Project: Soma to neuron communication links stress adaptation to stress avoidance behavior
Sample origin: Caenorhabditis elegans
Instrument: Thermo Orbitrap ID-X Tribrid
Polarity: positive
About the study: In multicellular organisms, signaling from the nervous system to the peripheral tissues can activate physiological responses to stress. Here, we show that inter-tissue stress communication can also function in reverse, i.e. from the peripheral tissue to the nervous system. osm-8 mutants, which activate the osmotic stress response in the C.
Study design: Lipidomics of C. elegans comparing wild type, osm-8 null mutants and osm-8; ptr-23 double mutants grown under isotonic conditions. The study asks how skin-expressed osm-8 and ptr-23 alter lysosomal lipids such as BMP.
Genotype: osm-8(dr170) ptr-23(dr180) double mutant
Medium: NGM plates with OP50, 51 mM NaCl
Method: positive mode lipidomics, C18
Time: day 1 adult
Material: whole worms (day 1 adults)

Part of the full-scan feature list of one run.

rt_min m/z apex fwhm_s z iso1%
21.40 912.837 3.3e5 11 - -
21.40 834.791 2.7e5 11 - -
21.40 1040.957 2.5e5 8 1 68
21.40 835.795 2.4e5 9 - -
21.40 424.363 2.4e5 87 - -
21.40 924.837 2.1e5 9 1 53
21.40 415.211 1.5e5 84 - -
21.45 951.909 5.8e5 18 1 34
21.45 994.880 4.3e5 6 1 68
21.45 556.442 4.3e5 422 - -
21.45 923.802 2.8e5 8 1 47
21.45 502.316 2.4e5 55 - -
21.45 571.461 2.2e5 244 - -
21.47 836.806 5.4e5 6 1 49
21.47 266.244 1.5e5 9 - -
21.47 585.477 1.5e5 59 - -
21.50 914.853 1.0e6 9 1 75
21.50 958.914 9.7e5 8 1 73
21.50 526.431 6.6e5 419 - -
21.50 764.574 6.4e5 205 - -
21.50 972.931 5.6e5 9 1 69
21.50 589.519 3.5e5 6 - -
21.50 483.408 2.1e5 172 - -
21.50 659.513 1.5e5 202 - -
21.50 1009.896 1.4e5 8 - -
21.52 850.822 8.2e5 11 1 52
21.52 1042.973 6.9e5 8 1 67
21.52 540.447 4.3e5 313 1 31
21.52 996.894 3.5e5 11 1 77
21.52 926.854 2.9e5 9 1 92
21.52 432.332 1.9e5 78 - -
21.52 912.806 1.7e5 9 - -
21.52 949.819 1.6e5 6 - -
21.55 984.895 1.4e6 8 1 80
21.55 512.415 4.0e5 405 - -
21.55 577.555 2.1e5 5 1 34
21.57 946.914 1.4e6 5 1 65
21.57 895.852 1.1e6 8 1 38
21.57 960.931 1.1e6 8 1 84
21.57 928.869 5.5e5 14 1 86
21.57 614.484 4.8e5 408 - -
21.57 937.819 2.9e5 8 1 71
21.60 393.291 2.0e5 299 - -
21.60 1022.909 1.6e5 9 1 74
21.60 746.562 1.5e5 199 - -
21.62 1030.973 1.6e6 11 1 71
21.62 864.837 1.5e6 6 1 66
21.62 464.373 4.5e5 300 - -
21.62 951.835 3.4e5 6 1 68
21.62 257.168 3.0e5 305 - -
21.62 1056.988 2.1e5 11 1 76
21.62 1036.926 2.1e5 9 1 90
21.62 925.819 1.5e5 8 1 73
21.65 998.910 6.7e5 14 1 77
21.65 942.885 3.4e5 12 1 80
21.65 986.946 2.7e5 12 1 67
21.65 663.453 1.7e5 197 - -
21.65 1000.962 1.4e5 8 1 57
21.67 930.884 1.1e6 11 1 67
21.67 1005.960 8.4e5 12 1 33
21.67 1019.974 4.8e5 12 1 38
21.67 385.346 2.3e5 303 - -
21.67 939.835 2.3e5 8 1 78
21.67 1024.926 1.6e5 14 1 69
21.67 280.162 1.6e5 304 - -
21.67 880.860 1.6e5 9 - -
21.67 371.315 1.4e5 299 - -
21.70 910.870 4.1e5 11 1 24
21.70 1012.926 3.4e5 8 1 69
21.70 876.801 2.8e5 34 - -
21.70 465.377 1.6e5 289 - -
21.72 932.899 1.5e6 6 1 63
21.72 974.946 5.0e5 12 1 83
21.72 256.263 3.9e5 302 1 20
21.72 988.961 3.1e5 6 1 60
21.72 284.295 2.4e5 283 1 24
21.72 965.851 2.2e5 11 1 73
21.72 909.825 1.6e5 6 - -
21.72 1181.062 1.4e5 8 1 91
21.75 279.159 8.1e5 305 - -
21.75 1044.989 6.8e5 14 1 85
21.75 1026.942 1.9e5 17 1 71
21.75 924.886 1.5e5 9 - -
21.78 1000.926 1.4e6 8 1 77
21.78 977.929 8.5e5 20 - -
21.78 1059.005 3.7e5 12 1 69
21.78 979.866 2.9e5 6 1 61
21.80 893.872 5.4e5 6 1 36
21.80 920.896 3.5e5 6 1 40
21.80 946.914 2.2e5 11 1 59
21.83 1014.942 7.4e5 11 1 80
21.83 1033.990 1.9e5 20 1 50
21.85 1263.187 9.3e5 6 1 101
21.85 991.945 6.9e5 17 - -
21.85 1040.957 1.7e5 8 1 83
21.88 288.253 7.2e5 303 - -
21.90 993.882 1.8e5 8 1 88
21.90 1209.094 1.5e5 9 1 79
21.93 1239.098 4.3e5 6 1 83
21.93 1073.021 2.3e5 11 1 81
21.95 1028.958 5.0e5 15 1 85
21.95 1253.114 2.1e5 7 1 82
21.95 1007.897 1.7e5 8 1 76
21.95 1087.036 1.5e5 7 1 73
21.98 1016.958 1.7e6 15 1 73
21.98 1042.973 4.8e5 7 1 84
21.98 263.269 2.5e5 311 - -
22.03 1331.250 2.2e5 6 1 105
22.04 1005.961 6.0e5 7 1 39
22.06 289.257 1.4e5 295 - -
22.09 1267.129 1.5e5 5 1 95
22.11 1056.989 1.7e5 17 1 86
22.12 1030.973 1.6e6 5 1 75
22.12 1059.005 5.3e5 8 1 69
22.12 1035.929 1.6e5 5 1 59
22.15 1044.989 1.0e6 6 1 73
22.16 1073.021 3.0e5 5 1 80
22.16 1071.005 2.0e5 5 1 71
22.22 1163.052 2.1e5 5 1 88
22.24 1033.993 2.6e5 5 1 46
22.33 1087.037 1.5e5 5 1 82
22.36 1073.021 2.9e5 6 1 72
22.43 1191.083 3.6e5 5 1 89
22.66 1219.115 2.7e5 5 1 86
25.03 450.357 1.8e5 286 - -
25.25 310.235 1.9e5 221 - -
25.49 414.269 3.9e5 203 - -
25.82 473.264 1.4e5 271 - -
26.05 413.266 1.5e6 207 - -
26.08 449.337 5.4e5 168 1 32
26.13 437.345 6.0e5 284 - -
26.35 271.973 3.4e5 7 - -
26.35 281.952 3.4e5 7 - -
26.35 363.955 2.8e5 5 - -
26.35 597.010 2.4e5 5 - -
26.35 262.981 2.1e5 8 - -
26.37 351.001 1.1e6 6 - -
26.37 515.007 1.1e6 6 1 13
26.37 280.954 5.5e5 7 - -
26.37 556.996 5.1e5 6 - -
26.37 362.957 4.8e5 6 - -
26.37 340.234 3.0e5 5 - -
26.37 638.999 2.9e5 6 - -
26.37 296.208 2.7e5 5 - -
26.37 282.950 2.2e5 7 - -
26.37 344.984 2.2e5 6 - -
26.37 284.972 2.1e5 6 - -
26.37 444.960 1.7e5 6 - -
26.37 284.993 1.7e5 6 - -
26.37 364.953 1.6e5 7 - -
26.40 267.120 1.6e5 38 - -
26.40 292.959 1.5e5 6 - -
26.48 284.870 1.6e5 6 - -
26.48 306.852 1.5e5 6 - -
26.53 271.115 2.2e5 30 - -
